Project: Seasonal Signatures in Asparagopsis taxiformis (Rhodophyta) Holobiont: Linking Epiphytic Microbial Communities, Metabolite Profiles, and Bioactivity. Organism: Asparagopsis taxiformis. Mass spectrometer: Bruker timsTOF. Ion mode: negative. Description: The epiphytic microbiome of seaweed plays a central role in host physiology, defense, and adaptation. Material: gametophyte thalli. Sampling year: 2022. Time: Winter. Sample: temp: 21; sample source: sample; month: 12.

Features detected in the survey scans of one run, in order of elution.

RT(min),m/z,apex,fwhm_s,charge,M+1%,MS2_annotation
9.16,691.3987,2.7e4,5,1,43,
9.16,611.5438,7.5e3,8,1,55,
9.16,331.0573,4.6e3,8,-,-,
9.16,701.4277,4.4e3,5,-,-,
9.18,295.2650,1.5e4,12,1,21,
9.21,461.3635,1.2e4,8,1,42,
9.21,409.2652,1.2e4,59,1,24,
9.27,695.3126,6.4e4,6,1,38,
9.27,681.2970,2.5e4,5,1,40,
9.29,269.2491,1.1e5,18,1,20,
9.29,455.2742,5.7e3,19,-,-,
9.32,407.2658,1.1e5,65,1,30,
9.35,467.2870,3.2e4,60,1,34,
9.35,307.2650,1.0e4,10,1,19,
9.37,443.2425,4.8e4,51,-,-,
9.40,172.9107,7.6e3,48,-,-,
9.40,446.2420,6.3e3,53,-,-,
9.43,453.2713,2.3e4,43,1,31,
9.43,880.4682,4.7e3,81,1,53,
9.46,444.2448,1.6e4,49,-,-,
9.49,445.2398,2.3e4,52,-,-,
9.52,658.2779,1.3e4,13,1,31,
9.52,672.2936,8.9e3,13,-,-,
9.52,479.3749,8.2e3,8,-,-,
9.52,878.4698,6.1e3,83,-,-,
9.55,242.1767,1.6e4,12,-,-,C13H24NO3-
9.55,157.1235,9.1e3,14,-,-,
9.67,567.3906,1.2e4,10,1,35,
9.70,295.2647,1.3e5,10,1,21,
9.70,339.3273,8.2e3,12,1,29,
9.73,223.0287,7.5e3,9,-,-,
9.76,369.3014,1.5e4,9,-,-,
9.79,640.3035,1.5e4,16,1,30,
9.79,676.2785,8.0e3,18,1,32,
9.79,556.3013,5.9e3,16,1,30,
9.79,680.3178,5.1e3,18,1,39,
9.82,686.3088,1.9e5,16,1,31,
9.82,700.3245,1.1e5,16,1,31,
9.82,516.2883,1.8e4,16,1,29,
9.82,476.2763,7.9e3,16,1,32,
9.82,496.2824,6.6e3,18,1,34,
9.82,391.0214,4.8e3,15,-,-,
9.82,405.0370,4.6e3,17,-,-,
9.85,658.2778,2.4e4,11,1,29,
9.85,672.2931,1.6e4,11,1,31,
9.85,667.4214,9.0e3,5,-,-,
9.85,479.3745,7.1e3,20,-,-,
9.85,365.3427,5.6e3,13,-,-,
9.91,283.2646,1.5e6,7,1,18,
9.91,613.5601,3.5e4,7,1,46,
9.91,757.6564,5.7e3,9,-,-,
9.94,441.2632,5.6e3,64,-,-,
10.04,309.2805,2.4e4,8,1,26,
10.04,405.2865,8.2e3,81,-,-,
10.07,445.3691,1.6e5,9,1,30,
10.13,367.3587,2.6e4,17,1,27,
10.13,313.0789,6.9e3,8,-,-,
10.13,977.6430,5.5e3,17,1,52,
10.16,545.4577,1.4e4,8,1,45,
10.16,585.1987,6.2e3,9,-,-,
10.23,451.2936,1.3e4,116,1,32,
10.26,393.3744,6.9e3,17,1,31,
10.29,389.3095,2.3e5,77,1,29,
10.32,375.2939,9.6e4,77,-,-,
10.32,377.2952,6.0e3,79,-,-,
10.32,738.5078,4.9e3,32,1,54,
10.32,657.4947,4.5e3,26,-,-,
10.35,697.4071,6.0e3,8,1,48,
10.35,407.3530,5.8e3,8,-,-,
10.35,465.3381,4.7e3,9,-,-,
10.38,700.3246,5.5e4,15,1,32,
10.38,687.3124,2.8e4,15,-,-,
10.38,391.3113,1.5e4,74,1,22,
10.38,655.4223,1.1e4,19,-,-,
10.38,832.3240,4.9e3,36,1,39,
10.41,376.2967,2.6e4,79,-,-,
10.45,297.2802,7.9e3,9,-,-,
10.48,915.5989,1.5e4,11,1,66,
10.48,663.4882,7.1e3,102,-,-,
10.51,656.4257,4.6e3,19,-,-,
10.54,519.3910,3.2e5,104,1,38,
10.54,329.2886,1.1e5,47,1,27,
10.54,449.2947,5.8e4,110,1,38,
10.54,759.5259,1.1e4,11,1,51,
10.54,837.5732,7.5e3,22,1,56,
10.54,668.3179,7.2e3,11,1,38,
10.54,745.5108,7.1e3,13,1,42,
10.54,682.3333,4.9e3,16,-,-,
10.57,823.5567,4.6e3,24,1,61,
10.60,832.6779,5.2e3,85,-,-,
10.63,522.3928,1.0e4,99,-,-,
10.69,579.3580,2.4e4,98,1,46,
10.69,112.9857,2.3e4,132,-,-,
10.69,695.4277,1.4e4,9,1,48,
10.69,730.3914,1.4e4,15,1,45,
10.69,713.5760,1.0e4,9,1,44,
10.69,776.3968,6.7e3,15,1,49,
10.69,479.3744,6.5e3,50,-,-,
10.69,326.2706,6.2e3,13,1,27,
10.69,766.3682,5.5e3,17,1,51,
10.69,790.4128,5.1e3,13,1,55,
10.72,836.4910,5.4e3,11,1,46,
10.72,729.4347,4.4e3,13,1,55,
10.75,785.5426,1.2e4,9,1,54,
10.75,739.5924,8.2e3,9,1,52,
10.75,771.5266,8.1e3,9,1,47,
10.75,716.6109,7.8e3,45,-,-,
10.75,655.3061,7.3e3,19,-,-,
10.75,943.1373,6.5e3,13,1,39,
10.75,293.1766,6.0e3,181,-,-,
10.75,513.3605,5.9e3,73,-,-,
10.75,307.1957,5.6e3,71,-,-,
10.78,162.9825,8.7e3,8,-,-,
10.78,484.2080,4.8e3,9,-,-,
10.78,761.4986,4.4e3,11,1,46,
10.81,713.4383,2.9e4,9,1,47,
10.81,623.4535,1.2e4,17,1,41,
10.81,821.6461,5.7e3,41,-,-,
10.85,312.2912,3.3e5,15,1,22,
10.85,694.2705,1.5e5,13,1,28,
10.85,677.5499,8.9e4,41,1,50,
10.85,336.3273,7.8e4,8,1,23,
10.85,305.1978,6.5e4,78,-,-,
10.85,598.2750,1.8e4,15,1,30,
10.85,396.3485,1.7e4,8,1,28,
10.85,365.1645,1.6e4,80,-,-,
10.85,409.0119,1.4e4,17,-,-,
10.85,658.2927,9.0e3,15,1,36,
10.85,578.2687,7.6e3,13,1,33,
10.85,705.5868,6.2e3,49,1,47,
10.85,172.9581,5.6e3,20,-,-,
10.88,718.3148,1.4e6,15,1,30,
10.88,704.2993,6.2e5,17,1,32,
10.88,423.0276,6.4e4,17,1,12,
10.88,239.0780,4.2e4,75,1,15,
10.88,551.3631,2.2e4,47,1,43,
10.88,653.4593,1.5e4,62,1,57,
10.88,763.5125,9.7e3,13,1,59,
10.88,681.4125,6.9e3,9,1,45,
10.88,638.2871,5.0e3,15,1,39,
10.88,737.4706,4.6e3,49,1,63,
10.88,719.6070,4.6e3,26,1,56,
10.88,597.3686,4.6e3,59,1,43,
10.91,473.3854,3.5e5,64,1,36,
10.91,533.4066,2.5e5,54,1,40,
10.91,701.5943,2.5e5,47,1,51,
10.91,509.3622,1.2e5,71,1,39,
10.91,617.4827,1.0e5,83,1,53,
10.91,533.3523,6.1e4,51,1,45,
10.91,641.5735,5.3e4,48,1,52,
10.91,787.5573,3.6e4,11,1,44,
10.91,593.3741,3.1e4,50,1,49,
10.91,785.6697,3.1e4,65,1,63,
10.91,1175.7764,2.9e4,15,1,82,
10.91,654.3029,2.5e4,19,-,-,
10.91,587.3398,2.3e4,66,1,42,
10.91,773.5414,2.1e4,15,1,46,
10.91,484.3058,1.7e4,8,-,-,
10.91,611.3299,9.4e3,53,1,48,
10.91,417.3408,8.0e3,76,1,35,
10.91,194.9061,6.6e3,33,-,-,
10.91,678.4517,6.1e3,38,1,52,
10.91,549.3838,5.5e3,79,-,-,
10.91,682.6334,5.2e3,39,1,47,
10.91,731.4489,4.7e3,15,1,45,
10.91,725.4390,4.6e3,13,1,44,
10.94,462.3589,2.0e4,8,1,32,
10.94,715.6098,1.2e4,75,-,-,
10.94,729.6263,9.3e3,48,1,58,
10.94,509.2618,5.9e3,116,1,49,
10.94,366.1659,5.3e3,58,-,-,
10.97,835.5581,3.8e4,11,1,54,
10.97,821.5423,2.4e4,19,1,54,
10.97,811.5126,1.1e4,20,1,50,
10.97,677.4498,8.6e3,47,-,-,
10.97,241.0748,5.8e3,64,-,-,
11.00,915.5995,2.3e5,9,1,61,
11.00,961.6047,4.5e4,6,1,56,
11.00,951.5758,3.4e4,7,1,57,
11.00,306.1998,1.5e4,80,-,-,
11.00,380.7145,8.5e3,45,-,-,
11.00,662.3285,6.4e3,9,1,38,
11.00,648.3126,6.1e3,9,1,40,
11.00,668.3185,5.2e3,11,-,-,
11.00,581.3585,4.8e3,99,-,-,
11.03,687.5788,2.1e5,85,-,-,
11.03,311.2962,2.8e4,9,-,-,
11.03,547.4222,8.9e3,95,1,43,
11.03,1033.5349,4.8e3,7,1,76,
11.03,913.5829,4.7e3,7,-,-,
11.07,161.1006,8.7e3,49,-,-,
11.07,158.9393,7.4e3,45,-,-,
11.09,130.9443,1.3e4,42,-,-,
11.09,727.5920,9.8e3,10,1,55,
11.12,116.9286,9.0e5,43,-,-,
11.12,117.9287,1.0e5,43,-,-,
11.12,114.9342,4.3e4,45,-,-,
11.12,337.3119,2.2e4,7,1,23,
11.12,740.6409,8.9e3,29,1,47,
11.12,753.6072,6.2e3,9,1,60,
11.12,762.4173,5.0e3,13,1,56,
11.14,688.5816,1.1e5,84,1,40,
11.14,680.6202,1.8e4,30,1,47,
11.14,716.6007,1.3e4,32,1,55,
11.14,726.6253,1.1e4,29,1,47,
11.14,831.6754,7.7e3,87,-,-,
11.14,100.9263,6.7e3,43,-,-,
11.14,564.3453,6.0e3,6,-,-,
11.17,100.9337,2.9e4,75,-,-,
11.17,623.4533,2.0e4,8,1,39,
11.19,434.3088,1.5e4,7,1,28,
11.19,364.3224,6.6e3,7,-,-,
11.19,115.9208,5.7e3,63,-,-,
11.19,798.5559,4.8e3,23,-,-,
11.21,182.9889,4.4e3,189,-,-,
11.23,529.4630,3.6e4,27,1,37,
11.28,460.3437,2.2e4,7,1,34,
11.30,282.2807,1.7e4,10,1,23,
11.32,686.3090,1.2e5,11,1,30,
11.32,700.3248,6.3e4,11,1,33,
11.32,676.2790,7.5e3,12,1,32,
11.32,516.2885,5.7e3,11,1,36,
11.43,445.3692,7.5e3,8,1,33,
11.43,505.3904,6.5e3,7,1,38,
11.43,491.3745,5.2e3,6,1,36,
11.52,196.9022,7.5e3,74,-,-,
11.52,695.4278,4.3e3,10,1,49,
11.56,198.8976,1.2e4,37,-,-,
11.58,236.9165,1.0e4,25,-,-,
11.58,238.9124,8.9e3,21,-,-,
11.60,174.8874,5.5e3,22,-,-,
11.64,318.8855,4.4e3,14,-,-,
11.67,118.9247,3.8e4,14,-,-,
11.67,200.8932,3.2e4,13,-,-,
11.67,122.9696,2.2e4,12,-,-,
11.67,216.8542,1.4e4,43,-,-,
11.69,178.9451,6.8e3,17,-,-,
11.69,201.8931,5.3e3,15,-,-,
11.71,276.8751,4.7e4,18,-,-,
11.71,278.8715,1.3e4,15,-,-,
11.71,135.8949,1.3e4,27,-,-,
11.71,180.9408,5.0e3,14,-,-,
11.73,136.8919,3.6e4,30,-,-,
11.73,277.8750,1.0e4,19,-,-,
11.73,256.8469,6.6e3,19,-,-,
11.73,132.9004,5.8e3,29,-,-,
11.73,137.8919,5.1e3,17,-,-,
11.73,416.8147,4.4e3,17,1,35,
11.75,134.8947,1.1e5,29,-,-,
11.75,226.8305,9.2e3,31,-,-,
11.82,274.8800,4.9e3,19,-,-,
11.93,352.8608,5.3e3,21,-,-,
11.93,246.8983,5.1e3,20,-,-,
12.00,178.9031,5.2e3,53,-,-,
12.02,138.9105,5.4e3,61,-,-,
12.04,244.8751,8.7e3,48,-,-,
12.11,194.9061,4.9e4,68,-,-,
12.11,176.8956,5.9e3,50,-,-,
12.16,195.9061,8.9e3,64,-,-,
12.19,400.8684,2.8e4,31,-,-,
12.19,228.9322,2.0e4,51,-,-,
12.19,506.8327,9.4e3,27,-,-,
12.21,334.8966,2.6e4,37,1,6,
12.21,456.8040,4.7e3,31,-,-,
12.23,188.9395,2.5e4,59,-,-,
12.23,294.9042,1.7e4,40,-,-,
12.23,206.9502,1.3e4,52,-,-,
12.23,312.9146,1.0e4,43,-,-,
12.25,440.8607,1.3e4,32,-,-,
12.26,612.7976,6.8e3,27,-,-,
12.26,347.8869,4.9e3,26,-,-,
12.28,284.8677,4.5e3,48,-,-,
12.33,144.9756,7.0e3,61,-,-,
12.35,100.9858,7.0e3,60,-,-,
12.57,272.8838,6.2e3,81,-,-,
13.45,222.9153,4.5e3,56,-,-,
13.55,141.0171,5.0e3,120,-,-,
13.60,400.8685,9.3e3,34,-,-,
13.72,239.0778,4.0e4,10,1,16,
13.72,261.0600,8.0e3,11,-,-,
13.72,221.0674,6.5e3,10,-,-,
13.72,301.0524,4.8e3,10,-,-,
13.74,293.1762,4.9e4,6,1,21,
13.74,236.1057,1.5e4,7,1,15,
13.74,221.1547,9.5e3,6,-,-,
13.74,220.1470,6.8e3,5,-,-,
13.74,315.1583,4.9e3,5,-,-,
13.79,122.9677,7.2e3,50,-,-,
13.87,244.8751,6.8e3,40,-,-,
13.87,178.9031,5.4e3,45,-,-,
13.93,277.1840,5.1e3,9,-,-,
13.95,235.1217,1.0e4,5,-,-,
13.95,221.1547,7.9e3,7,-,-,
14.36,365.1645,9.6e3,32,1,33,
14.37,306.1998,6.4e3,33,-,-,
14.41,389.3096,1.5e4,34,-,-,
14.43,407.2656,2.7e4,37,1,29,
14.43,329.2887,1.5e4,35,-,-,
14.43,473.3857,1.1e4,32,1,37,
14.44,305.1978,2.5e4,36,-,-,
14.44,445.2400,5.4e3,26,1,29,
14.46,509.3623,6.5e3,29,1,41,
14.48,533.4067,6.6e3,30,1,42,
14.48,467.2870,6.6e3,35,1,34,
14.51,390.3125,4.4e3,36,-,-,
14.55,443.2424,1.0e4,28,-,-,
14.56,134.8947,1.1e4,51,-,-,
14.58,690.2835,5.5e3,31,-,-,
14.60,718.3150,4.6e3,38,1,32,
14.63,205.1599,4.6e4,7,1,17,
14.67,136.8919,4.7e3,45,-,-,
14.74,227.2017,2.0e4,6,1,14,
